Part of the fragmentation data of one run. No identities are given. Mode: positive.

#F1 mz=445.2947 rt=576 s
>30% | 445.2939
5-30% | 442.2744,442.7835,443.2969

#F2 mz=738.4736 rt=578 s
>30% | 735.5215,738.4725
5-30% | 736.5223
<5% | 133.0847,144.0761,166.0884,177.1110,188.1003,210.1122,377.2125,421.2358,735.9829

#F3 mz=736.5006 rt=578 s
>30% | 111.1186,133.0857,144.0782,166.0871,175.0980,177.1104,178.1138,188.0997,210.1142,232.1273,333.1908,377.2116,419.2201,457.3188,501.3382

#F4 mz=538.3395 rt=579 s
>30% | 309.2762,538.3359
5-30% | 185.1168,199.1327,297.2785,310.2772,311.2938

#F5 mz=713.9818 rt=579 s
>30% | 133.0861,144.0751,166.0900,177.1133,188.1020,210.1149,221.1339,421.2401,427.2991
5-30% | 232.1290,377.2129,393.2127

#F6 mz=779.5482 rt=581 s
>30% | 779.5491

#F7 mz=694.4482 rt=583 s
>30% | 691.4938,692.4978,694.4456
<5% | 133.0863,177.1146,377.2161

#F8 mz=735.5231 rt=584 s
>30% | 735.5213

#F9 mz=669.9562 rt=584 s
>30% | 133.0878,144.0758,177.1111,188.1031,232.1271,283.2610,311.2908,333.1956,377.2148,421.2445

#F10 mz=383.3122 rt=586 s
>30% | 338.3762,368.3867,383.3118
5-30% | 324.3596,350.3734

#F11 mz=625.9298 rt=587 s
>30% | 133.0868,144.0760,166.0884,177.1117,210.1169,221.1378,283.2621,333.1858,377.2072,463.2538
5-30% | 188.1038,243.1276,289.1608,311.2914,371.2260,375.1945,421.2380,457.3140,515.3599,613.3298

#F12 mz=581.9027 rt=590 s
>30% | 199.1320,283.2621,311.2939
5-30% | 133.0856,144.0756,166.0888,177.1117,188.1032,200.1357,221.1368,227.1638,284.2643,312.2972,325.3055,333.1871,377.2122,421.2414,471.3221,485.3464,569.3073
<5% | 225.2493,570.3008

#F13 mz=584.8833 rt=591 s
>30% | 199.1321,311.2926,584.8819
5-30% | 283.2621,312.2957
<5% | 109.0998,133.0870,134.0908,144.0766,166.0888,177.1131,188.0991,200.1357,221.1409,243.1164,255.2313,284.2657,289.1573,313.2982,333.1896,377.2137,569.3086

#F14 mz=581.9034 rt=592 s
>30% | 199.1317,311.2931
5-30% | 133.0873,144.0736,177.1117,200.1379,210.1102,221.1339,283.2608,309.2768,312.2967,375.1911,377.2159,441.3107
<5% | 178.1122,421.2335,471.3438

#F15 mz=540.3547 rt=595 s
>30% | 540.3533
5-30% | 133.0852,421.2402
<5% | 144.0785,166.0917,177.1127,221.1398,283.2606,289.1629,311.2920,333.1916,377.2234,441.3113,525.2894

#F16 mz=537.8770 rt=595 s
>30% | 133.0862,144.0762,166.0927,177.1126,283.2571,289.1620,333.1875,377.2112,525.2844
5-30% | 124.0833,399.2746,421.2415,485.3427

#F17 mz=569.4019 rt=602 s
>30% | 569.3990
5-30% | 199.1301,241.1791,311.2955,312.2908
<5% | 213.1391,215.1242,283.2581

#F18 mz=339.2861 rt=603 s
>30% | 339.2827
5-30% | 109.1051,123.1144,135.1174,289.2874

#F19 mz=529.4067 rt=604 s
>30% | 529.4053
5-30% | 283.2619,526.3691,527.3836
<5% | 284.2600

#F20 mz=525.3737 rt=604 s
>30% | 525.3716
5-30% | 283.2608,523.3004
<5% | 171.1384

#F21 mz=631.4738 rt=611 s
>30% | 631.4742
5-30% | 628.3986,628.9076

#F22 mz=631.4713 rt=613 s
>30% | 631.4721
5-30% | 144.0764,628.4125
<5% | 177.1093

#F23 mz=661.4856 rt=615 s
>30% | 661.4831

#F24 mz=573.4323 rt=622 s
>30% | 573.4316
5-30% | 571.4049

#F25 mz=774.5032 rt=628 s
>30% | 774.5019
5-30% | 133.0871,144.0783,166.0901,177.1110

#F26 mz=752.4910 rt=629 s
>30% | 752.4895
5-30% | 133.0853,166.0889
<5% | 144.0755,177.1109,188.1059,333.1942,750.0009

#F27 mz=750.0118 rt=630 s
>30% | 133.0859,144.0770,166.0890,177.1100,333.1843,377.2136
5-30% | 131.0713,221.1400

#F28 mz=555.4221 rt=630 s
>30% | 555.4215
5-30% | 554.3615
<5% | 554.4212

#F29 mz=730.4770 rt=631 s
>30% | 730.4781
5-30% | 166.0880
<5% | 122.0639,133.0861,144.0753,177.1138,188.1005,232.1308,265.1607,276.1528,289.1667,331.1711,333.1913,377.2127,413.2890,421.2394,443.2984,727.9948,728.4908

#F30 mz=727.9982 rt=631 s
>30% | 133.0854,144.0773,166.0895,177.1111,188.1032,221.1370,232.1273,377.2130
5-30% | 124.0830,178.1122,254.1405,333.1859,421.2353,455.3271

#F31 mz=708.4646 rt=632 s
>30% | 708.4636
5-30% | 177.1124
<5% | 133.0843,144.0753,166.0888,188.1031,210.1147,232.1278,289.1561,333.1838,377.2145,419.2196,421.2360,422.2455,457.3161,469.3510,471.3329,513.3844,701.3765,705.9653

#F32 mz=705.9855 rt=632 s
>30% | 133.0860,144.0754,166.0895,177.1111,421.2381
5-30% | 117.0905,188.1008,199.0980,210.1119,221.1388,253.2869,254.1405,333.1902,375.2003,377.2139,441.3271,443.2934,499.3606,513.3677,701.3799

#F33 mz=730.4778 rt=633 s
>30% | 730.4753
5-30% | 133.0871,177.1110
<5% | 166.0888,727.9958,728.4955

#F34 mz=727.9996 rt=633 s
>30% | 133.0862,144.0747,166.0880,188.1004,377.2150,421.2410,687.4443,727.9891

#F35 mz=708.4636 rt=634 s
>30% | 708.4634
<5% | 133.0842,144.0767,166.0905,177.1107,188.1004,210.1073,221.1373,232.1268,289.1612,333.1852,375.1962,377.2095,421.2419,499.3661,507.2827,705.9805

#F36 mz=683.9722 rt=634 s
>30% | 133.0854,144.0763,166.0899,177.1113
5-30% | 134.0887,145.0837,188.1032,210.1141,221.1375,232.1262,309.1843,333.1871,375.1983,377.2156,378.2216,393.2063,419.2235,421.2393,469.3346,543.3874,613.3582

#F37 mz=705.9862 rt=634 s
>30% | 133.0856,144.0748,166.0898,177.1140,188.1021,243.1210,253.2860,377.2122,485.3442,701.3781,703.4965

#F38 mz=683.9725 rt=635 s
>30% | 133.0847,144.0763,166.0895,177.1104,188.1011,333.1888,377.2127
5-30% | 117.0906,124.0795,178.1137,199.0929,210.1140,232.1300,243.1154,289.1611,314.2441,378.2109,421.2393,465.2584,513.3688,529.3666,657.3608

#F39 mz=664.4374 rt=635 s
>30% | 664.4351
<5% | 133.0851,144.0754,161.1136,166.0918,177.1111,221.1404,333.1916,336.7533,377.2094,421.2421,529.3672,613.3444,627.9207,662.4588

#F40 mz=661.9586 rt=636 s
>30% | 133.0862,144.0764,166.0891,177.1111,210.1143,221.1370,377.2102,421.2386
5-30% | 175.0982,178.1171,188.1019,265.1647,289.1583,333.1870,375.1976,419.2341,441.3175,455.3263,499.3480,500.3592,515.3519,639.3414

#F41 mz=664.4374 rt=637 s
>30% | 664.4355
<5% | 127.1469,133.0855,144.0758,166.0887,177.1121,178.1140,188.1015,221.1383,289.1606,333.1859,376.1898,377.2100,421.2411,485.3525,661.4570

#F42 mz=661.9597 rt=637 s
>30% | 133.0853,144.0761,166.0883,177.1115,188.1022,221.1374,333.1852,377.2103,659.4680
5-30% | 210.1176,254.1439,341.3357,413.2820,419.2138,421.2359,427.2935,483.3653,613.3395,657.3746,658.3693

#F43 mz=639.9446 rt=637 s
>30% | 133.0864,144.0758,177.1109,188.1032,333.1877,377.2098,421.2405,613.3436
5-30% | 117.0889,124.0809,155.0991,166.0887,175.0949,199.0945,210.1142,221.1369,289.1642,311.2888,419.2209,427.3086,469.3493,529.3685

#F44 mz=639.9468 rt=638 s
>30% | 133.0852,144.0760,166.0878,177.1110,188.1019,210.1149,221.1361,333.1883,377.2138,421.2368
5-30% | 102.0671,111.1170,175.0981,265.1651,289.1633,331.1660,375.2010,419.2184,513.3730,525.2897,569.3067,613.3358

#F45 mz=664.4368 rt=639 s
>30% | 664.4329
5-30% | 144.0754,166.0880,177.1111
<5% | 133.0836,188.1007,333.1877,377.2076,421.2375,569.3068,595.3268,661.4800

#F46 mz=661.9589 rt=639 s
>30% | 144.0761,177.1085,659.4659
5-30% | 133.0870,166.0882,657.3635

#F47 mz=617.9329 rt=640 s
>30% | 133.0852,166.0877,177.1110,615.4407
5-30% | 124.0795,144.0756,153.0793,155.0983,188.1021,210.1146,221.1362,232.1301,287.1464,289.1676,333.1879,377.2119,421.2369,422.2418,457.3202,499.3572,501.3400,613.3355

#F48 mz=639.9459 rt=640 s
>30% | 133.0851,144.0757,166.0911,177.1120,188.1019,222.1490,283.2649,377.2137,613.3351
5-30% | 221.1382,232.1327,333.1913,501.3429,637.5316

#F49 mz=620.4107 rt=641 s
>30% | 620.4097
<5% | 133.0861,134.0885,144.0761,166.0872,177.1107,188.1014,199.0956,210.1150,221.1378,232.1336,333.1875,377.2144,419.2275,421.2379,422.2423,487.3187,613.3311,618.4497

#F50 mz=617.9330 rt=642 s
>30% | 133.0867,144.0759,166.0894,177.1113,188.1013,221.1367,333.1851,377.2160,419.2237,615.4444
5-30% | 131.0671,210.1128,232.1328,261.1349,287.1489,331.1752,378.2166,421.2361,471.3332,515.3557,569.3074,613.3373

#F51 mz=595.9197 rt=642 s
>30% | 133.0854,144.0764,166.0892,177.1114,188.1039,210.1178,333.1844,377.2100
5-30% | 102.0659,175.0927,221.1369,241.1803,265.1691,283.2632,289.1602,311.2959,331.1743,375.1994,421.2401,499.3561,515.3588,569.3137

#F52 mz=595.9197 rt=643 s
>30% | 133.0868,144.0774,166.0903,177.1124,377.2133
5-30% | 155.0975,178.1137,188.1014,221.1376,241.1802,265.1566,289.1626,311.2946,333.1880,378.2190,421.2369,441.3225,443.2935,455.3377,479.2371,525.2776,569.3199

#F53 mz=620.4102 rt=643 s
>30% | 620.4105
5-30% | 166.0878

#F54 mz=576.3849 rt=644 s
>30% | 576.3851
5-30% | 144.0758,177.1137
<5% | 133.0861,134.0894,166.0881,210.1144,221.1408,289.1583,333.1857,347.1668,375.1992,377.2196,421.2435,456.3287,471.3206,487.3207,525.2844,569.3139,570.3180

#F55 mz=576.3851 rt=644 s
>30% | 576.3843
<5% | 133.0863,144.0753,166.0889,177.1128,178.1156,188.1036,210.1126,221.1396,333.1920,334.1948,347.1649,375.2036,377.2158,421.2407,422.2461,485.3445,514.3727,525.2895,543.3890,569.3234,573.4217

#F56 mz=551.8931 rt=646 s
>30% | 133.0858,144.0769,166.0876,177.1137,188.1002,419.2212,421.2401,465.2682,515.3546
5-30% | 117.0887,210.1143,221.1391,443.3030,543.3843

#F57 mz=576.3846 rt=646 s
>30% | 576.3832
5-30% | 133.0846,144.0778
<5% | 188.1012,333.1872

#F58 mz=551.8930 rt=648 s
>30% | 133.0856,134.0904,144.0765,166.0894,177.1113,221.1381,333.1822,377.2101,481.2545,525.2806
5-30% | 420.2420,421.2325

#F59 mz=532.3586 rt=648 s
>30% | 532.3582
5-30% | 133.0853,144.0772,166.0908,525.2880
<5% | 177.1107,188.1009,333.1876,421.2405,481.2530

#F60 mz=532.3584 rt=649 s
>30% | 532.3564
5-30% | 144.0748
<5% | 133.0856,166.0868,177.1108,221.1379,331.1758,333.1901,377.2110,419.2206,421.2373,465.2708,481.2611,501.3438,525.2892,526.2983

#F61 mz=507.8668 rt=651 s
>30% | 133.0858,144.0755,166.0892,177.1119,221.1361,377.2105,441.3224,481.2621,482.2639

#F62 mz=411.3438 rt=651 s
>30% | 411.3429
5-30% | 396.4150
<5% | 242.2863,378.4080

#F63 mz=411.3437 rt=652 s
>30% | 411.3428
<5% | 242.2815,366.4051,378.3985,396.4206

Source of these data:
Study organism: Homo sapiens
MS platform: maXis
Sample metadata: health: asthma; material: child mattress dust
Data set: Mattress Dust
